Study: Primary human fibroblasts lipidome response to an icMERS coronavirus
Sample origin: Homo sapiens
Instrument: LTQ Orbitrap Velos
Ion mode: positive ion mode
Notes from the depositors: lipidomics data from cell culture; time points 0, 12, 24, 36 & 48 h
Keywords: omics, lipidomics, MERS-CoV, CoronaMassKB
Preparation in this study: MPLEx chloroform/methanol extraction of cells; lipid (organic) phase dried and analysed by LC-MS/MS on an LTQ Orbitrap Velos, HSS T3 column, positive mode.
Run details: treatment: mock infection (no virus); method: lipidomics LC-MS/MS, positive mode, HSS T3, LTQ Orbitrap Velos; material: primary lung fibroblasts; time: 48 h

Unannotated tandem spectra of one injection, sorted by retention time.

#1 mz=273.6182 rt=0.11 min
strong (>30%): 83.9029 84.9648 146.0365 160.1190 196.9899 245.8760 255.0587 256.0388 257.0367
medium (5-30%): 64.0557 76.8854 90.9474 112.9008 113.8626 139.8531 242.7603

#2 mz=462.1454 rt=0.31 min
strong (>30%): 445.1327
medium (5-30%): 85.0177 304.1007 338.3039 357.0828 401.9928 403.0535 418.1122 443.9497
weak (<5%): 155.1320 303.3581 330.2708 365.2309 369.9951 377.1580 387.1875 388.9979 390.2781 392.8731 399.6743 404.9180 418.8011

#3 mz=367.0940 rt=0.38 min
strong (>30%): 309.1108 340.0991 349.1189
medium (5-30%): 97.9020 175.1210 208.9696 237.2543 239.0692 257.1507 268.9888 271.1936 277.0432 279.1880 290.3311 305.3661 307.0847 307.8564 322.9756 339.3268 341.0925 345.0604 350.2961

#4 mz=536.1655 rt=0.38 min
strong (>30%): 149.0450 281.0511 299.0614 415.0363
medium (5-30%): 91.9101 99.0083 128.0126 147.0658 167.0561 174.9160 223.0639 250.8010 275.2340 326.9612 341.0178 344.9751 359.0283 451.3685 455.4948 518.9852 525.7466

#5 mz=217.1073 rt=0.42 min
strong (>30%): 111.0039 155.0970 173.1104 199.1864
medium (5-30%): 121.0390 129.0013 135.0609 157.0640 157.9957 175.1284 189.1653 204.8764
weak (<5%): 194.2157

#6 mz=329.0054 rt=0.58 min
strong (>30%): 251.0151 253.0080
medium (5-30%): 133.1102 174.9715 177.0010 183.0932 197.0894 209.1267 231.1913 255.1366 259.0684 263.3292 269.1695 271.2336 283.2732 311.2119
weak (<5%): 187.0423 203.1691 225.0964 270.2262 293.3500 321.3638

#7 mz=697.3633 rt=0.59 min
strong (>30%): 323.2852 340.1318 679.0317 680.3321
medium (5-30%): 337.2376 396.2090 451.4049 453.3254 520.4357 524.7426 540.1126 564.8198 578.4733 592.6839 604.3902 605.0822 612.1003 613.3781 617.3587 623.2333 652.9323 655.2631

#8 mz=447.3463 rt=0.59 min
strong (>30%): 141.1249 289.1665 429.0282 431.2544
medium (5-30%): 99.1231 149.0359 235.2564 307.2390 355.1613 361.9782 387.1949 403.4867 404.1241 430.0148 432.3313
weak (<5%): 225.0808 228.1287 262.3117 331.3060 340.1390 349.2442 412.2276

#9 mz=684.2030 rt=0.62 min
strong (>30%): 429.0823
medium (5-30%): 341.0075 355.0355 598.9999 640.0505 641.2234 649.0103 665.8809 667.1093
weak (<5%): 224.2862 281.1063 324.0000 358.8579 396.1503 445.3742 497.2812 595.2968 607.2953 621.1095 622.1680 657.2254 658.5930

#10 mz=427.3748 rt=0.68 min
strong (>30%): 269.1395 287.2050
medium (5-30%): 111.0877 128.9879 141.1470 146.9962 185.0121 267.9880 297.2376 315.2859 328.9293 366.9222 409.0224 410.0876 411.1782
weak (<5%): 300.1962 323.0788 339.2655 342.7979 346.9107 363.3525 365.0476

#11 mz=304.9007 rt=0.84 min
strong (>30%): 261.2138 287.3516
medium (5-30%): 99.0441 123.1583 136.8862 163.1496 220.0126 241.2990 243.1093 245.1182 245.9821 247.1408 262.2155 288.2709
weak (<5%): 127.0832

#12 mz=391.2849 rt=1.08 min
strong (>30%): 113.1275 148.9720 167.0144 279.1820
medium (5-30%): 71.0094 261.2157 305.9756 328.9092 373.1957
weak (<5%): 190.0663 255.1193 259.7614 267.2500 277.9892 308.9418 331.2873 342.6556 346.2741 347.0411 355.1275 372.3072 374.1954

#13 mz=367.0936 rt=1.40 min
strong (>30%): 308.9944 340.0928
medium (5-30%): 283.1336 301.0277 323.0818 325.0858 349.2460 350.2143
weak (<5%): 164.9817 209.0870 214.2645 237.1522 250.1071 262.9534 284.8689 291.2381 293.1965 303.2184 306.9821 309.8427 331.2179 335.3778

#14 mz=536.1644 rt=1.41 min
strong (>30%): 149.0448 281.0513 299.0615 415.0364
medium (5-30%): 99.8869 135.1650 147.0649 182.7927 209.2122 218.2787 221.0831 244.7868 276.1755 323.1051 341.0178 344.9769 359.0287 386.2463 403.9939

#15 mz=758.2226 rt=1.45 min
strong (>30%): 281.0471 429.1693 503.2289
medium (5-30%): 299.1650 341.1968 355.1629 415.0228 502.5864 542.3580 600.4854 629.7054 653.6481 676.2324 696.8118 700.7312 714.1350 715.7083 728.2539 732.0712 736.5631 740.6569 748.9152

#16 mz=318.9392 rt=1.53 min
strong (>30%): 301.0345
medium (5-30%): 157.0844 241.1779 259.0924 277.0382 302.0249
weak (<5%): 141.0381 142.9445 145.0981 177.1530 209.0471 216.1573 220.9180 227.2536 245.0003 253.2984 273.3434 274.3154 275.0744 279.1017 283.3257 293.1771

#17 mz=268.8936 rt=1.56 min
strong (>30%): 251.1293
medium (5-30%): 108.9741 135.1727 137.0742 175.1666 181.0966 186.9952 197.1104 209.1183 211.1715 211.9408 215.2213 226.0219 227.0599 233.1950 252.3034
weak (<5%): 95.0745 110.0721 169.2171 191.1558 237.2966 248.0994

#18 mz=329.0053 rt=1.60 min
strong (>30%): 250.9223 253.0300
medium (5-30%): 175.0688 176.9824 237.0035 244.9663 252.2106 255.1225 265.2471 284.2218 302.0801 310.8965
weak (<5%): 133.0466 137.1391 203.2497 209.0842 215.9954 221.1504 224.9871 256.2385 263.0574 283.1031

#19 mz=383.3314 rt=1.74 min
strong (>30%): 322.9570 365.0949
medium (5-30%): 122.0494 146.9295 203.1886 213.1631 237.0265 239.2724 253.0549 256.1800 262.9168 283.0674 287.9926 291.1687 309.0418 317.7803 323.9832 325.1498 327.0776 340.9469 347.3005 365.9402

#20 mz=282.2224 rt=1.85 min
strong (>30%): 164.9973 264.2549 265.2019
medium (5-30%): 180.0881 208.1037 212.1787 218.9219 221.9536 234.9426 236.2593 237.0914 270.9010
weak (<5%): 225.9423

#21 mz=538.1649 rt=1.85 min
strong (>30%): 505.2224 521.2861
medium (5-30%): 281.1699 351.0528 450.5477 520.2009
weak (<5%): 223.2432 258.1150 301.3529 377.3064 396.2472 418.3593 420.2889 441.0069 452.6616 465.2521 466.9762 478.2686 479.1432 494.1940 501.9545 526.1403

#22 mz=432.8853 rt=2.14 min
strong (>30%): 320.9666 323.0677 415.2410
medium (5-30%): 137.0085 141.0989 197.1518 208.9169 210.8764 313.2224 318.8280 341.3185 342.0756 345.1208 351.1395 362.0684 369.3103 372.0858 373.1088 388.2949 395.3663 406.9357 416.1834

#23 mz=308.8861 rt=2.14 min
strong (>30%): 116.8421 273.1844 291.3059
medium (5-30%): 101.9550 137.0926 139.1559 140.8847 151.0815 158.9607 165.0934 183.1429 192.9485 225.1400 226.9980 249.0337 251.2846 252.1071 265.8692 267.1882 279.0038 282.8377 290.1642

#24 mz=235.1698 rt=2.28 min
strong (>30%): 85.0685 217.1791
medium (5-30%): 118.0860 123.1414 135.0315 153.0404 159.1187 177.1249 180.0573 189.1824 191.1567 192.0426 193.1062 218.1247
weak (<5%): 130.9961 203.2267

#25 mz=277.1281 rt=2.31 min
strong (>30%): 203.0726 259.1649
medium (5-30%): 123.9832 125.0186 135.0781 146.9999 149.1942 178.0378 217.0865 221.1843 230.9769 232.1787 235.2220 260.0962 262.9394
weak (<5%): 151.1705 183.0247 212.8826 215.1132 232.7924 261.3066

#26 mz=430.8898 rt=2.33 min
strong (>30%): 209.0435 319.0276 321.0353 343.1229 413.3004
medium (5-30%): 183.1097 291.6839 333.0612 342.2070 357.2561 361.0987 368.6907 371.0120 372.2010 373.1747 384.9442 386.2604 387.0981 395.8223 405.0416 412.3238 414.2195

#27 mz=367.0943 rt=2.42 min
strong (>30%): 309.0899 340.1593 349.2119
medium (5-30%): 100.0075 307.0035 323.2819 331.3512
weak (<5%): 99.1006 107.0238 124.0529 145.1894 164.0867 175.0888 247.1842 269.1825 277.3340 279.3371 282.8663 290.3505 328.8437 338.0976 341.0910

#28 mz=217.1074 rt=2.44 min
strong (>30%): 154.9868 173.1230 199.1493
medium (5-30%): 147.0157 157.0179 157.9715 175.1071 185.1378
weak (<5%): 83.0661 123.1095 175.9900 200.0428

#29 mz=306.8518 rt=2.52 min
strong (>30%): 289.2422
medium (5-30%): 104.0803 123.1010 125.0426 169.1060 188.1700 221.0071 223.1802 247.2498 248.8971 251.2353 275.1984 290.1144

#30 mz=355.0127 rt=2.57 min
strong (>30%): 231.0640 267.2268 289.2104 292.9532 294.9576 296.2464 311.1061 319.1606 337.2085
medium (5-30%): 124.0967 159.1000 193.1176 200.0677 207.1151 256.8815 274.9339 285.0397 291.3235 297.2824 305.2783 313.2688 325.1607

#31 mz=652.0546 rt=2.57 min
strong (>30%): 449.0228 635.6187
medium (5-30%): 168.9793 328.0538 369.1206 383.2641 412.0727 504.8211 554.9600 567.2649 577.0520 591.3259 613.9658 617.5159 618.5461 634.2579
weak (<5%): 477.2757 531.2587 548.1992 592.1290 608.0806 619.7837

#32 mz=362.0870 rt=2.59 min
strong (>30%): 136.0597 344.9225
medium (5-30%): 185.0909 193.0706 239.1566 243.1286 270.0917 276.9763 302.0952 317.2484 326.1989 330.0997
weak (<5%): 144.8606 157.0225 158.8212 230.2003 241.9985 247.0604 264.0783 299.2772 346.0883

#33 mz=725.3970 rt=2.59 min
strong (>30%): 351.3898 608.4952 622.7168 628.1637 651.1476 693.0557 707.8759 716.6922
medium (5-30%): 239.1678 339.9206 428.9200 443.3832 524.9662 605.3900 612.4330 652.0610 672.1454 677.2687 681.5787 682.4128 689.4377 698.8716

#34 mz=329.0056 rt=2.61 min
strong (>30%): 250.9828 253.0568
medium (5-30%): 209.1363 253.8648 269.2357 285.2244 311.1591
weak (<5%): 174.9653 185.1063 197.1678 199.2296 207.1130 227.9184 241.2637 245.2249 251.7793 265.9233 271.2403 281.6947 283.2437 286.0807 306.0555

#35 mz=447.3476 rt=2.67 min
strong (>30%): 141.0559 289.2050 430.3299 431.1783
medium (5-30%): 85.0291 148.9941 204.0721 225.0315 307.3151 319.1222 327.1428 328.1150 349.0211 386.2186 387.1288 389.2506 402.4214 403.2957 411.4475 412.3894 429.3616 432.2393

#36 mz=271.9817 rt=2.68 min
strong (>30%): 142.9198 254.2970
medium (5-30%): 81.1021 90.0663 98.0672 114.0399 116.0688 169.0313 174.1917 198.1212 199.7904 212.1651 213.9489 226.1724 229.1497 240.2078 244.2173 253.1931 255.1776
weak (<5%): 141.1303 153.1330 164.8671

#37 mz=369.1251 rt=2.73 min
strong (>30%): 159.9933 161.0063 161.9751
medium (5-30%): 208.0726 209.0633 234.0078 336.1582 337.1361
weak (<5%): 90.0485 114.0027 114.9682 115.9810 176.0968 210.0699 232.0790 233.0220 335.1676 351.1985

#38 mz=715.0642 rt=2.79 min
strong (>30%): 633.4578 669.4556 670.4337 696.8456 697.6089
medium (5-30%): 310.1827 353.4323 475.2694 504.4904 509.4568 555.0751 616.6134 623.7161 625.4600 634.6726 639.3610 650.2988 651.7022 655.5516 666.5706 671.4670 679.4593

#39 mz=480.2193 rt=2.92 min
strong (>30%): 263.0500 435.3652
medium (5-30%): 253.1384 373.0347 391.0723 417.3029 434.4386 462.3915 463.2973 471.7040
weak (<5%): 123.0725 235.1809 283.3062 350.3339 389.4583 403.2274 406.4034 424.3486 425.2033 433.2393 448.3768 472.4727

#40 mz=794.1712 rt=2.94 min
strong (>30%): 429.1630 720.2776
medium (5-30%): 350.0807 377.1545 428.1792 503.0048 544.0925 587.9969 608.9413 614.7657 642.3445 716.4140 719.2457 731.5460 749.6434 776.5400
weak (<5%): 184.0276 354.0408 425.2062 703.9337 713.4145 748.5552

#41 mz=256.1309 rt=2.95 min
strong (>30%): 174.1489
medium (5-30%): 156.1383 256.1312
weak (<5%): 98.0961

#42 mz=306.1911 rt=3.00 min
strong (>30%): 174.0386
medium (5-30%): 115.0751
weak (<5%): 97.0643 123.0803 146.0289 253.0796

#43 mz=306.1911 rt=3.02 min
strong (>30%): 115.1095 143.0272 232.1583 243.1205 251.1181 261.2245 288.2269 289.2494
medium (5-30%): 70.0394 124.9988 127.1169 165.0917 168.9835 174.0510 181.1459 215.1746 225.1507 229.1302 241.9909 260.2146 271.0924 274.2566

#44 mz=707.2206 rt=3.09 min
strong (>30%): 425.3885 619.4824 661.4052 663.5352 689.5956
medium (5-30%): 184.0303 268.9339 295.1993 353.4026 363.2842 371.2658 469.3325 496.4905 572.3779 601.7215 617.4007 622.6982 636.0536 643.5297 644.5626 662.5233 690.5125

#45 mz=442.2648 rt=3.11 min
strong (>30%): 397.1785 424.2476 425.3439
medium (5-30%): 97.1112 98.9499 123.0251 195.1699 337.3884 339.2318 345.2945 361.3388 368.3261 379.2225 398.3452 406.3010 407.3262 410.2852 433.3283 434.2023
weak (<5%): 131.0374 141.0663 287.2516

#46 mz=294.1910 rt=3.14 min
strong (>30%): 101.0453 123.0323 181.0766 220.1627 231.0445 276.1911
medium (5-30%): 99.0845 121.0593 131.0107 277.1487
weak (<5%): 57.0777 97.0825 113.0919 115.0222 139.1100 141.0874 145.0361 157.1528 199.1330 221.1425 249.2153 258.2059

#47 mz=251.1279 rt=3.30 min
strong (>30%): 149.0598 205.1224 233.1174 251.1252
medium (5-30%): 128.9536 193.0837
weak (<5%): 95.0490 119.0488 123.0806 153.0700 163.1094 233.0343 233.0409

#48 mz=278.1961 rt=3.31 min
strong (>30%): 174.1488 191.1051
medium (5-30%): 123.0843 223.8460 232.2173 254.7901

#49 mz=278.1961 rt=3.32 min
strong (>30%): 215.0609 260.2217
medium (5-30%): 97.0079 128.9264 151.0822 185.2076 191.2154 197.0286 204.2367 205.1549 244.1982 246.3011 261.2086
weak (<5%): 137.0300 139.1241 165.1279 181.0519 196.0985 211.9878 218.8469 221.1791 234.1452

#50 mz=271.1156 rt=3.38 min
strong (>30%): 128.9535 197.0786 271.1149
medium (5-30%): 123.0415 125.0208 137.0577
weak (<5%): 104.9918 136.0613 139.0726 140.1434 178.0182 179.0684 181.0836 183.0631 189.0498 190.1196 197.1140 220.7458 239.0884

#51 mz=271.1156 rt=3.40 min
strong (>30%): 137.0459 197.0294
medium (5-30%): 113.0759 123.0012 124.9470 139.0293 179.0761 181.1316 253.1577
weak (<5%): 82.9976 128.9995 140.9465 167.0960 171.0929 183.0497 189.1035 223.1486 225.1751 235.1133 239.2105 242.9954 254.2344

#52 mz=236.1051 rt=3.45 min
strong (>30%): 236.1048
medium (5-30%): 97.0883 178.0628 219.1021
weak (<5%): 114.0914 129.9574 138.1277 150.0315 177.0546 179.1066 190.0631

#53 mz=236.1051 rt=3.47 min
strong (>30%): 219.0638
medium (5-30%): 97.1256
weak (<5%): 113.1527 118.0411 159.1181 160.1222 173.0491 178.0379 179.2115 191.1842 194.0728 208.1746 220.0755

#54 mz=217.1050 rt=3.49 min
strong (>30%): 137.9254 155.0897 172.1671 173.0545 199.1064
medium (5-30%): 83.0500 95.0315 98.1118 111.0381 125.0797 129.9516 156.0191 159.0553 171.0459 189.1594
weak (<5%): 133.0783 135.1361 157.0733 187.1351

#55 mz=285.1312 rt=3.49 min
strong (>30%): 164.9225 285.1306
medium (5-30%): 123.0420 128.9540 134.8324 167.2143 173.9649 197.0788 211.0935 222.9701 226.9034

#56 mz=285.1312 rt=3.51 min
strong (>30%): 211.0740 240.1654 243.2350 267.3044
medium (5-30%): 122.9525 137.0000 152.0190 179.1024 197.0919 200.0471 207.1549 209.0699 215.2247 225.0518 241.1776 253.2718
weak (<5%): 130.0551 181.1590 186.9431 203.2520 204.0664 243.9098

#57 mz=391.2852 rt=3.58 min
strong (>30%): 113.1259 148.9288 279.1822
medium (5-30%): 71.0226 167.0208 261.0455 373.2620
weak (<5%): 278.2314 307.1852 312.2298 313.1003 333.8834 346.0144 347.1297 364.9765 374.1857

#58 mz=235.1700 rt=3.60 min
strong (>30%): 179.2312 217.2339 219.1711
medium (5-30%): 118.0998 173.1762 180.1758 181.1585 191.1918 193.0975 207.1225 218.2533
weak (<5%): 104.9227 119.1268 136.9382 175.1821 177.1270

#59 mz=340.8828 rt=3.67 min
strong (>30%): 323.0482
medium (5-30%): 140.1516 141.0809 245.1268 267.2372 269.2417 281.1737 295.2957 296.2449
weak (<5%): 161.8813 201.9995 234.9902 279.2583

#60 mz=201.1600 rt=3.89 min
strong (>30%): 74.0090 138.0138 156.0277 168.0797 171.0988 183.0682
medium (5-30%): 58.0765 95.0468 101.1076 102.1351 112.0991 123.1350 128.0736 145.0620 173.1789 184.0987
weak (<5%): 108.1255 127.0197 129.0953 135.1523 149.0254 169.1857

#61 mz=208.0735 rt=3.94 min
strong (>30%): 125.9788 180.1306
medium (5-30%): 180.8553 190.1379 191.1425
weak (<5%): 81.0077 90.0464 98.0137 124.0962 127.0766 137.9826 149.1095 176.1805

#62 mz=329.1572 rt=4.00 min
strong (>30%): 183.0098 197.0618 255.0929
medium (5-30%): 123.0163 136.9586 138.0125 165.0304 181.0247 195.0560 239.1002 250.9857 252.9956 269.1579 311.2118
weak (<5%): 95.0739 124.9399 139.0286 211.0402 225.1244 237.1377 271.0117 312.2478

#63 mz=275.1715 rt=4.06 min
strong (>30%): 59.0191 258.1115
medium (5-30%): 140.0862 239.1735 240.2275 257.2441
weak (<5%): 95.0403 113.0838 121.1404 133.1143 147.1208 153.1424 171.1873 175.1595 187.1190 189.2364 194.0523 212.2280 214.1674 216.1573 217.1997 249.2395
